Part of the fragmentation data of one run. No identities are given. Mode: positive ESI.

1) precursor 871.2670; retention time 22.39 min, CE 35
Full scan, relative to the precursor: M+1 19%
793.386 <100%>  804.174 <97%>  709.138 <84%>  839.006 <74%>  448.249 <60%>  784.983 <59%>  708.223 <56%>  619.426 <51%>  714.104 <48%>  352.857 <45%>

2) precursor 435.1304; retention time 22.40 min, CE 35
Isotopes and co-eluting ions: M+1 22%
273.042 <100%>

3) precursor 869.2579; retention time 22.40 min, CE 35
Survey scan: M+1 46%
803.979 <100%>  827.306 <82%>  621.528 <75%>  825.145 <73%>  851.542 <59%>  505.423 <52%>  588.017 <49%>  689.659 <43%>  826.601 <37%>  825.762 <36%>

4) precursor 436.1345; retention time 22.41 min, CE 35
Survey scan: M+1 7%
274.112 <100%>  273.064 <43%>

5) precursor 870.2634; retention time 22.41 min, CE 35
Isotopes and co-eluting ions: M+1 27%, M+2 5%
837.763 <100%>  708.256 <82%>  852.539 <75%>  842.270 <55%>  851.298 <50%>  782.162 <47%>  691.174 <45%>  440.408 <33%>  783.822 <32%>  261.109 <30%>

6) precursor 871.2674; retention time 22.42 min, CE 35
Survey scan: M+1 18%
853.464 <100%>  412.385 <58%>  691.528 <56%>  534.375 <53%>  732.299 <49%>  527.278 <42%>  525.302 <37%>  709.302 <32%>  473.205 <31%>  271.233 <29%>

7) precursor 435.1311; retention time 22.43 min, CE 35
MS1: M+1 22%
273.107 <100%>

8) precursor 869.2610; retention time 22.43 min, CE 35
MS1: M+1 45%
851.328 <100%>  788.028 <59%>  755.566 <49%>  716.884 <47%>  567.209 <43%>  583.214 <36%>  837.069 <36%>  732.571 <30%>  684.079 <29%>  785.807 <29%>

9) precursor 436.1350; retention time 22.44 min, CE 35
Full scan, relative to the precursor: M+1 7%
274.100 <100%>  273.096 <44%>

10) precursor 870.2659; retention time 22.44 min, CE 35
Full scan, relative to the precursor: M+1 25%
749.150 <100%>  852.107 <96%>  826.416 <62%>  535.746 <59%>  744.190 <44%>  670.435 <43%>  528.137 <38%>  783.323 <38%>  665.389 <38%>  408.269 <37%>

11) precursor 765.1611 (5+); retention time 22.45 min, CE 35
928.042 <100%>  923.308 <20%>  923.985 <17%>  742.719 <15%>  927.283 <14%>  930.906 <13%>  1165.101 <12%>  899.217 <11%>  919.184 <10%>  739.146 <9%>

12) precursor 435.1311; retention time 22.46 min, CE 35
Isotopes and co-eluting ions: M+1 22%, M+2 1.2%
273.138 <100%>

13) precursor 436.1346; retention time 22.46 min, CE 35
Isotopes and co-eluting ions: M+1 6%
274.122 <100%>  273.134 <39%>  418.156 <2%>

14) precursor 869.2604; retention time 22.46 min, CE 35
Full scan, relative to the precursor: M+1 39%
720.481 <100%>  825.196 <94%>  850.378 <83%>  851.262 <83%>  852.239 <78%>  836.758 <78%>  434.975 <76%>  706.768 <75%>  597.236 <63%>  524.614 <59%>

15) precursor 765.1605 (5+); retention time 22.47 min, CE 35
927.910 <100%>  923.523 <41%>  899.652 <22%>  920.784 <17%>  930.809 <17%>  902.907 <15%>  1198.996 <14%>  918.930 <14%>  1164.960 <12%>  895.298 <11%>

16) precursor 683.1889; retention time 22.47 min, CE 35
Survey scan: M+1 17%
502.974 <100%>  521.088 <80%>  664.914 <32%>  273.156 <26%>  381.181 <26%>  485.079 <24%>  520.470 <23%>  315.103 <22%>  297.145 <11%>  639.247 <11%>

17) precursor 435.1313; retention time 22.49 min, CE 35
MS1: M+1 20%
273.090 <100%>

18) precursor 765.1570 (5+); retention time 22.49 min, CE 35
928.110 <100%>  923.573 <34%>  927.451 <30%>  899.416 <29%>  920.559 <17%>  930.809 <16%>  919.065 <16%>  894.982 <15%>  1165.150 <14%>  903.213 <13%>

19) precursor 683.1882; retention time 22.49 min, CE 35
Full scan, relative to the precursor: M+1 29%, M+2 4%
503.005 <100%>  521.118 <79%>  273.085 <33%>  664.871 <31%>  484.931 <27%>  315.148 <27%>  595.266 <25%>  381.181 <22%>  639.214 <19%>  520.419 <18%>

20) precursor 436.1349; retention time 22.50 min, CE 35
274.226 <100%>  273.152 <43%>  417.992 <3%>

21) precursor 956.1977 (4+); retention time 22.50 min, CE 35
1236.709 <100%>  927.853 <63%>  1237.386 <50%>  1199.222 <39%>  1231.360 <18%>  1236.021 <14%>  1204.015 <13%>  923.711 <13%>  1230.544 <12%>  1203.223 <10%>

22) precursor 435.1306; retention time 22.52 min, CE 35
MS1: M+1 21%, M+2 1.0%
273.075 <100%>

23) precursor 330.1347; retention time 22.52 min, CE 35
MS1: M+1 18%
312.064 <100%>

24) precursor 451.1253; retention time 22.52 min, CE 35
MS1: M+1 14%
289.226 <100%>  433.235 <38%>  369.239 <21%>  319.069 <12%>  240.993 <12%>  340.105 <11%>  337.239 <9%>  338.359 <8%>  311.383 <8%>  173.065 <7%>

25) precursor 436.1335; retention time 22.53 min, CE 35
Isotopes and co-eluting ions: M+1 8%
274.069 <100%>  273.062 <44%>

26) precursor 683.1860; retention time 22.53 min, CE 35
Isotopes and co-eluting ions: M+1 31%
503.016 <100%>  521.110 <90%>  639.191 <68%>  595.323 <61%>  273.176 <31%>  664.646 <30%>  665.282 <27%>  381.196 <27%>  520.154 <26%>  271.121 <25%>

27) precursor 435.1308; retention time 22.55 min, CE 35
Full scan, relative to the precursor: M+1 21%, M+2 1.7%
273.039 <100%>

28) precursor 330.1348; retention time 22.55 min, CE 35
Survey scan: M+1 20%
312.140 <100%>

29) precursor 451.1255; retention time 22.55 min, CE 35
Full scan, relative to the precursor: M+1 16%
289.205 <100%>  433.331 <34%>  387.137 <10%>  277.286 <5%>  358.187 <4%>  361.168 <4%>  325.182 <3%>  406.361 <3%>  259.201 <3%>  307.320 <3%>

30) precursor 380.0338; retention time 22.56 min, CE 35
311.928 <100%>

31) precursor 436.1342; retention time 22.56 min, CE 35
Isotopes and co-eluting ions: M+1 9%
274.099 <100%>  273.076 <52%>  195.171 <17%>  404.373 <11%>  192.158 <11%>  418.180 <7%>  344.194 <5%>  398.225 <4%>  376.197 <4%>  390.011 <4%>

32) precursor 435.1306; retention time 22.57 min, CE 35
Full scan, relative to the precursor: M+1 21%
273.094 <100%>  417.100 <2%>

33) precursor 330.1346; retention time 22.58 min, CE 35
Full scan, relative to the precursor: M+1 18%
312.088 <100%>

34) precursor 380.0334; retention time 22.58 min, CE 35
311.928 <100%>

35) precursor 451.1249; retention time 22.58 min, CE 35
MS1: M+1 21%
289.186 <100%>  405.216 <21%>  433.161 <18%>  353.711 <5%>  407.231 <4%>  157.172 <4%>  256.047 <3%>  275.139 <3%>  184.964 <2%>  286.228 <2%>

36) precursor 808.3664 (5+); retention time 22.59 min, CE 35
981.813 <100%>  953.430 <25%>  977.640 <22%>  785.740 <12%>  957.050 <12%>  977.020 <8%>  948.862 <8%>  973.128 <8%>  984.869 <7%>  925.265 <7%>

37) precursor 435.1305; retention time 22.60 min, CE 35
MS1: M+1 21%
273.091 <100%>  417.179 <4%>

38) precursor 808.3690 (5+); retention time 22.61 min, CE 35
981.882 <100%>  977.410 <43%>  953.775 <17%>  785.676 <14%>  957.043 <13%>  782.049 <10%>  1237.117 <8%>  949.033 <7%>  780.090 <6%>  984.699 <6%>

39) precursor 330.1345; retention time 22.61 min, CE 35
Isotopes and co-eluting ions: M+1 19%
312.195 <100%>  285.999 <19%>  284.169 <12%>  313.212 <6%>  321.231 <3%>  301.185 <3%>  233.134 <3%>  231.076 <3%>  184.037 <3%>  241.210 <2%>

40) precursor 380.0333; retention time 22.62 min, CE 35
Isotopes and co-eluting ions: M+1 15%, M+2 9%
311.966 <100%>

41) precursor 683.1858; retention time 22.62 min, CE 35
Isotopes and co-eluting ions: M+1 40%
520.797 <100%>  503.106 <53%>  273.067 <23%>  665.233 <14%>  381.054 <13%>  315.089 <11%>  484.997 <10%>  383.246 <7%>  503.988 <7%>  339.129 <6%>

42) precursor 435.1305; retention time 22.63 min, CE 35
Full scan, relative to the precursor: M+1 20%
273.052 <100%>  417.056 <9%>  315.057 <2%>

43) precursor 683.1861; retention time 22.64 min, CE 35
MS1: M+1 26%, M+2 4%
520.839 <100%>  503.049 <56%>  664.805 <27%>  273.200 <17%>  315.053 <14%>  485.001 <12%>  381.160 <7%>  237.135 <6%>  417.312 <5%>  297.163 <5%>

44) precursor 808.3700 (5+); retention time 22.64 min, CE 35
981.813 <100%>  977.419 <27%>  953.459 <14%>  782.225 <11%>  957.158 <10%>  972.912 <10%>  785.612 <9%>  1237.560 <8%>  1236.716 <7%>  780.043 <6%>

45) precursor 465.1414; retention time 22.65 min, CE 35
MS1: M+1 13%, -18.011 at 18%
303.074 <100%>

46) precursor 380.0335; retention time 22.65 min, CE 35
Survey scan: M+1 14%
311.926 <100%>

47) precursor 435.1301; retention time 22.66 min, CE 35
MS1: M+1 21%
273.082 <100%>  417.107 <16%>  296.261 <4%>  278.208 <2%>  369.297 <2%>  381.155 <2%>

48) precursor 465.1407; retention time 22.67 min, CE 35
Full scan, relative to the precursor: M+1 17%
303.136 <100%>

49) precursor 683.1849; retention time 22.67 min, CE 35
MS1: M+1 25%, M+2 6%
521.018 <100%>  503.071 <75%>  520.368 <32%>  664.960 <24%>  381.119 <20%>  273.267 <17%>  485.067 <13%>  416.295 <12%>  339.063 <12%>  315.020 <10%>

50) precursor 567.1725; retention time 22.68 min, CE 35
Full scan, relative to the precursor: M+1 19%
434.987 <100%>  273.159 <99%>  405.042 <63%>  315.138 <15%>  369.052 <12%>  549.191 <12%>  387.099 <9%>  285.128 <7%>  297.062 <7%>  548.481 <5%>

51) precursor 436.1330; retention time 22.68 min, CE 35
274.151 <100%>  195.180 <57%>  418.221 <44%>  404.297 <33%>  192.171 <28%>  273.238 <22%>  316.232 <18%>  303.092 <17%>  389.971 <16%>  224.161 <15%>

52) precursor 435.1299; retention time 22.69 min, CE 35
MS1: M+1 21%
273.148 <100%>  416.981 <46%>  399.122 <15%>  368.805 <13%>  389.315 <7%>  391.306 <7%>  343.999 <7%>  339.099 <6%>  346.239 <6%>  240.050 <5%>

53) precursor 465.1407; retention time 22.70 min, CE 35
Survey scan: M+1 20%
303.232 <100%>  446.957 <2%>

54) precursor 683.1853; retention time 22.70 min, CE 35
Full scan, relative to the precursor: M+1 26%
520.963 <100%>  503.083 <45%>  664.853 <35%>  520.209 <32%>  417.183 <20%>  273.076 <18%>  665.694 <16%>  416.242 <13%>  338.883 <11%>  381.180 <10%>

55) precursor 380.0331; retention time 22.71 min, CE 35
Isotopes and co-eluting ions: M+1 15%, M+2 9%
311.913 <100%>

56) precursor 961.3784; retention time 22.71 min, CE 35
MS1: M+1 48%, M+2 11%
929.207 <100%>  804.164 <74%>  773.219 <52%>  791.261 <45%>  772.188 <36%>  746.216 <24%>  755.201 <21%>  911.246 <21%>  893.274 <13%>  925.205 <11%>

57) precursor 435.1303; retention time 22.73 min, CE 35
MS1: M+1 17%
273.051 <100%>  416.888 <13%>  259.053 <13%>  313.277 <9%>  398.993 <9%>  153.180 <7%>  407.404 <6%>  369.090 <5%>  297.162 <5%>  400.038 <5%>

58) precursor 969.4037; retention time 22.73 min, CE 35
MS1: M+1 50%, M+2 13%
937.295 <100%>  775.252 <83%>  807.324 <74%>  613.203 <38%>  645.064 <30%>  806.546 <15%>  919.194 <10%>  814.236 <9%>  684.184 <7%>  901.248 <6%>

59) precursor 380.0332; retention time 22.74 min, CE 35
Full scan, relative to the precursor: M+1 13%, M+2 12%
311.951 <100%>

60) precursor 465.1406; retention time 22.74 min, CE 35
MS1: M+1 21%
303.146 <100%>  447.177 <6%>

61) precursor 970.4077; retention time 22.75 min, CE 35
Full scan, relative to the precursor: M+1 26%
938.274 <100%>  776.294 <83%>  808.209 <74%>  775.206 <72%>  807.201 <71%>  937.206 <69%>  614.211 <39%>  613.261 <33%>  645.129 <32%>  646.158 <23%>

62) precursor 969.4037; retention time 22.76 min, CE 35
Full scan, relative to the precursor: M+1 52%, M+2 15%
937.229 <100%>  807.146 <97%>  775.248 <88%>  613.228 <50%>  645.289 <23%>  814.159 <15%>  919.241 <12%>  644.670 <11%>  684.213 <7%>  652.171 <6%>

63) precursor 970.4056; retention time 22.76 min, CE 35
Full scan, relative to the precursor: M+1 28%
938.298 <100%>  808.234 <87%>  776.265 <80%>  937.384 <56%>  775.216 <56%>  807.287 <50%>  614.185 <36%>  613.159 <29%>  646.240 <29%>  645.154 <21%>

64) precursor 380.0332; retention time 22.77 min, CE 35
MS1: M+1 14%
311.948 <100%>

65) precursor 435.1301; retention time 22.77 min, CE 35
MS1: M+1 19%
273.228 <100%>  259.280 <28%>  417.300 <13%>  344.782 <11%>  418.826 <10%>  339.146 <8%>  406.313 <7%>  296.992 <6%>  291.182 <6%>  407.339 <5%>

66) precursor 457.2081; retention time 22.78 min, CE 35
209.172 <100%>  165.130 <11%>  191.144 <4%>  421.106 <2%>

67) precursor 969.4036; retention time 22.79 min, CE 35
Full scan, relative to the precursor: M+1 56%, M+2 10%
937.251 <100%>  807.289 <98%>  775.116 <86%>  613.184 <48%>  645.275 <31%>  806.346 <14%>  814.162 <12%>  684.123 <9%>  919.247 <9%>  644.351 <9%>

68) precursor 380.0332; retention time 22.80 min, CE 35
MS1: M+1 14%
311.924 <100%>

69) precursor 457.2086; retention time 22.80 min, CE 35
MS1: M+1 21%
209.171 <100%>  165.136 <10%>  151.125 <5%>  191.077 <4%>  439.184 <4%>  421.004 <2%>

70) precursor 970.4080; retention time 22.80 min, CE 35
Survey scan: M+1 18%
938.092 <100%>  808.253 <80%>  776.231 <46%>  614.234 <27%>  646.103 <26%>  775.519 <15%>  807.054 <12%>  613.324 <11%>  644.912 <6%>  902.080 <6%>

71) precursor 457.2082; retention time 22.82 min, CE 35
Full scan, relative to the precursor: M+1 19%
209.250 <100%>  165.104 <10%>  439.066 <9%>  191.135 <5%>  151.073 <4%>  421.021 <4%>

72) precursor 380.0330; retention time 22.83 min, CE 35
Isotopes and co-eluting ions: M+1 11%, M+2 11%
311.974 <100%>

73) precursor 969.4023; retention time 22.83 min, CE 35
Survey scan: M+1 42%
937.250 <100%>  775.126 <88%>  807.280 <78%>  613.245 <49%>  806.668 <37%>  645.216 <36%>  919.092 <20%>  814.266 <17%>  757.320 <10%>  684.097 <10%>

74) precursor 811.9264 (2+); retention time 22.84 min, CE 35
737.127 <100%>  680.780 <30%>  680.163 <24%>  738.095 <22%>  788.947 <21%>  1166.511 <14%>  723.133 <13%>  666.677 <11%>  1165.546 <10%>  681.407 <10%>

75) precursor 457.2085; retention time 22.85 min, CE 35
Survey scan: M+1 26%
209.190 <100%>  438.964 <36%>  165.199 <12%>  191.133 <11%>  420.890 <9%>

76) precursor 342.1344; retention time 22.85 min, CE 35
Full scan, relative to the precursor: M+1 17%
222.115 <100%>  325.076 <64%>  205.105 <12%>  204.104 <4%>  283.099 <4%>  147.097 <4%>

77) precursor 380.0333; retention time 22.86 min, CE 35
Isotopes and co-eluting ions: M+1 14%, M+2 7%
311.927 <100%>

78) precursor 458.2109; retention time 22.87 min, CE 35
440.301 <100%>  421.998 <53%>  413.308 <43%>  377.060 <30%>  374.868 <24%>  429.659 <22%>  412.232 <21%>  338.149 <21%>  165.162 <16%>  329.084 <15%>

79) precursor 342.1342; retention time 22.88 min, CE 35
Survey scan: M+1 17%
222.119 <100%>  325.148 <57%>  205.129 <16%>  324.324 <7%>  147.107 <4%>  204.052 <4%>  283.066 <3%>

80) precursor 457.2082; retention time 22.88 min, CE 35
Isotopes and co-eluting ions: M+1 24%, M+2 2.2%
438.950 <100%>  209.156 <59%>  191.198 <33%>  420.966 <23%>  133.108 <6%>  438.336 <6%>  403.058 <4%>  149.135 <3%>

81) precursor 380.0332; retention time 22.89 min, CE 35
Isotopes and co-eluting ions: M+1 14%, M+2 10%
311.965 <100%>

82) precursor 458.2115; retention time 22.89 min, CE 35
439.923 <100%>  209.263 <44%>  192.166 <23%>  210.154 <22%>  191.097 <22%>  421.977 <17%>  448.843 <10%>  443.277 <7%>  380.273 <5%>  433.373 <5%>

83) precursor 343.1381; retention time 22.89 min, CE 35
223.081 <100%>  326.087 <97%>  222.079 <77%>  205.102 <15%>  206.028 <15%>  325.220 <14%>  284.212 <5%>  148.145 <3%>  204.170 <3%>  146.995 <3%>

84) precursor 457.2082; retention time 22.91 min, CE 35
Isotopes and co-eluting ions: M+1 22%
438.952 <100%>  191.190 <36%>  209.159 <29%>  421.104 <22%>  403.217 <3%>  420.454 <3%>

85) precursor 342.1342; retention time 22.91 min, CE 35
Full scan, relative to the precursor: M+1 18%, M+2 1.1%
222.133 <100%>  325.161 <52%>  205.123 <15%>  324.273 <6%>  204.075 <4%>  283.215 <3%>  147.147 <3%>

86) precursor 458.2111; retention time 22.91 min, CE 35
440.087 <100%>  422.102 <37%>  210.191 <32%>  209.193 <23%>  191.182 <20%>  404.081 <7%>  133.133 <5%>  421.070 <4%>  430.480 <4%>  439.372 <3%>

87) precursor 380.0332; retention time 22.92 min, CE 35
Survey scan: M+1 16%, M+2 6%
311.967 <100%>

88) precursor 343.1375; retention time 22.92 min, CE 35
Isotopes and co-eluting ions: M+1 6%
223.142 <100%>  326.141 <100%>  222.152 <73%>  205.122 <16%>  206.065 <15%>  325.188 <13%>  284.239 <5%>  147.183 <4%>  307.207 <4%>  204.120 <4%>

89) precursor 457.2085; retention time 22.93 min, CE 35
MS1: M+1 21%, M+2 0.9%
438.955 <100%>  191.243 <30%>  421.061 <22%>  209.076 <18%>  403.170 <4%>  420.294 <2%>

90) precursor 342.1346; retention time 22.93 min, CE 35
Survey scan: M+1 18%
222.095 <100%>  325.069 <59%>  205.052 <13%>  204.067 <4%>  147.062 <3%>  283.161 <3%>

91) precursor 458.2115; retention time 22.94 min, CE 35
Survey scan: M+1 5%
439.977 <100%>  421.974 <25%>  192.220 <20%>  191.180 <16%>  210.196 <14%>  209.102 <11%>  449.101 <8%>  404.165 <3%>  338.118 <3%>

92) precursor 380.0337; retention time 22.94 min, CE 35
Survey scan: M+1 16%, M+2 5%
311.936 <100%>

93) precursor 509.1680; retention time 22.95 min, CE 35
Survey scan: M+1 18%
473.218 <100%>  326.935 <99%>  423.065 <68%>  347.362 <67%>  491.435 <66%>  490.727 <57%>  419.136 <47%>  261.292 <40%>  465.311 <32%>  420.147 <31%>

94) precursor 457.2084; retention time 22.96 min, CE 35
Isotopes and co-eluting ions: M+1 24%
438.962 <100%>  191.198 <35%>  421.026 <25%>  209.138 <21%>  403.012 <5%>

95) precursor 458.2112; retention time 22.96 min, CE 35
440.121 <100%>  209.206 <27%>  422.122 <27%>  192.107 <25%>  210.255 <18%>  430.110 <14%>  428.401 <13%>  338.232 <12%>  133.046 <7%>  388.207 <7%>

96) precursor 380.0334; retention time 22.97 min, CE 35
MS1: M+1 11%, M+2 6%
311.945 <100%>

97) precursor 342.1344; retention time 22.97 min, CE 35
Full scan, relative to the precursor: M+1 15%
222.075 <100%>  325.130 <52%>  205.129 <15%>  324.353 <6%>  204.168 <4%>  177.176 <4%>  147.184 <4%>  283.217 <3%>  218.224 <2%>  274.067 <2%>

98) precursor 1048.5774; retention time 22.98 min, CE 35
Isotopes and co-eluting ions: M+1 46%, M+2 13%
1030.507 <100%>  1031.559 <5%>  412.485 <3%>  916.586 <2%>

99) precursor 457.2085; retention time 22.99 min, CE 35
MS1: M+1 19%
439.086 <100%>  191.221 <50%>  209.028 <46%>  421.186 <18%>  438.385 <12%>  403.071 <4%>  420.492 <3%>  151.191 <2%>  137.106 <2%>  165.143 <2%>

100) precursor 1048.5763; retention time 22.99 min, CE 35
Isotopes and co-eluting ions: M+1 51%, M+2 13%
1030.486 <100%>  916.476 <5%>  1031.499 <4%>  430.434 <3%>  412.427 <3%>  886.644 <2%>

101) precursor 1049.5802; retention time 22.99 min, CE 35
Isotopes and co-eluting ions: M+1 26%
1031.532 <100%>  1030.927 <7%>  917.497 <3%>

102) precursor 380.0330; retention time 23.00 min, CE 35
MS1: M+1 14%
311.936 <100%>

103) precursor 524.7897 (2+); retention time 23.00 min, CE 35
506.251 <100%>  481.226 <66%>  443.480 <44%>  349.363 <36%>  343.213 <34%>  480.338 <33%>  359.177 <32%>  492.353 <31%>  447.141 <28%>  489.117 <27%>

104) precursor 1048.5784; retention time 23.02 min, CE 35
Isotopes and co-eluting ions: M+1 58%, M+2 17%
1030.536 <100%>  916.605 <4%>  1031.548 <3%>  412.359 <3%>

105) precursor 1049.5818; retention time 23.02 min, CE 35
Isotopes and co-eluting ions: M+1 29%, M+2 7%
1031.494 <100%>  917.553 <3%>

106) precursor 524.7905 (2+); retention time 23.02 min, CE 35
507.109 <100%>  481.371 <68%>  488.279 <64%>  259.007 <44%>  506.152 <37%>  489.250 <32%>  865.258 <29%>  285.261 <28%>  277.555 <25%>  434.840 <25%>

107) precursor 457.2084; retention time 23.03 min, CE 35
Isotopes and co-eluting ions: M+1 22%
439.074 <100%>  209.085 <95%>  440.177 <21%>  270.781 <19%>  385.318 <18%>  422.172 <17%>  333.163 <17%>  337.037 <16%>  421.166 <14%>  294.962 <12%>

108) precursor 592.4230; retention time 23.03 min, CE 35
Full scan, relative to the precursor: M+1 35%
574.460 <100%>  255.238 <11%>  575.436 <4%>

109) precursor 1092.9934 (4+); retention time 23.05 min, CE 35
1418.814 <100%>  1380.925 <38%>  1059.956 <30%>  1064.457 <23%>  1374.965 <20%>  1053.017 <16%>  1057.303 <15%>  1412.677 <13%>  1413.278 <12%>  1375.830 <11%>

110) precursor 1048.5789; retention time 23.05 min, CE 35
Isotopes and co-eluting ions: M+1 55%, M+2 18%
1030.544 <100%>  916.547 <4%>  1031.548 <3%>  430.468 <2%>  412.483 <2%>

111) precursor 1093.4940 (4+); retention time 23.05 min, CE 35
1419.101 <100%>  1064.567 <31%>  1381.666 <30%>  1055.961 <28%>  1375.584 <24%>  1060.081 <20%>  1413.365 <19%>  1057.753 <18%>  1053.286 <13%>  1381.047 <12%>

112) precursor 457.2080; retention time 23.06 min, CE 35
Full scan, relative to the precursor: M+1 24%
209.200 <100%>  191.171 <37%>  438.997 <22%>  133.164 <10%>  421.167 <7%>  165.201 <6%>  173.185 <3%>  147.114 <3%>  351.972 <3%>  366.927 <3%>

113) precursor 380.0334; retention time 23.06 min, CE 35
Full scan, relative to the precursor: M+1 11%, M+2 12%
311.919 <100%>

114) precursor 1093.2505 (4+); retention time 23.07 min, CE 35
1418.669 <100%>  1419.282 <80%>  1381.250 <65%>  1064.483 <36%>  1060.009 <35%>  1413.472 <33%>  1055.612 <32%>  1375.473 <29%>  1053.184 <25%>  1412.780 <24%>

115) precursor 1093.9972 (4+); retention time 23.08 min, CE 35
1419.511 <100%>  1381.553 <32%>  1413.801 <28%>  1060.539 <23%>  1064.892 <19%>  1382.208 <16%>  1057.933 <14%>  1375.800 <13%>  1056.010 <8%>  1409.998 <8%>

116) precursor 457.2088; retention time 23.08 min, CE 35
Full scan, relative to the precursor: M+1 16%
209.130 <100%>  191.210 <41%>  439.005 <26%>  421.268 <9%>  151.179 <8%>  173.219 <5%>  295.297 <3%>  385.465 <3%>  395.132 <3%>  146.877 <2%>

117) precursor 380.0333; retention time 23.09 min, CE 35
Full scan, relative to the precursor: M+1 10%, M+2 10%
311.897 <100%>

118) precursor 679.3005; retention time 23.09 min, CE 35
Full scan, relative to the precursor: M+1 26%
647.201 <100%>  522.157 <52%>  643.169 <29%>  464.174 <17%>  629.105 <12%>  490.128 <12%>  508.043 <9%>  611.268 <7%>  661.247 <6%>  401.186 <5%>

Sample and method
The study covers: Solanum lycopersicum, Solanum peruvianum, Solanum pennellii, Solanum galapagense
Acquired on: LTQ-FT (Thermo Fisher Scientific)
Sample: tissue: fruit; organism: Solanum pimpinellifolium; cultivar: LA1589
Project: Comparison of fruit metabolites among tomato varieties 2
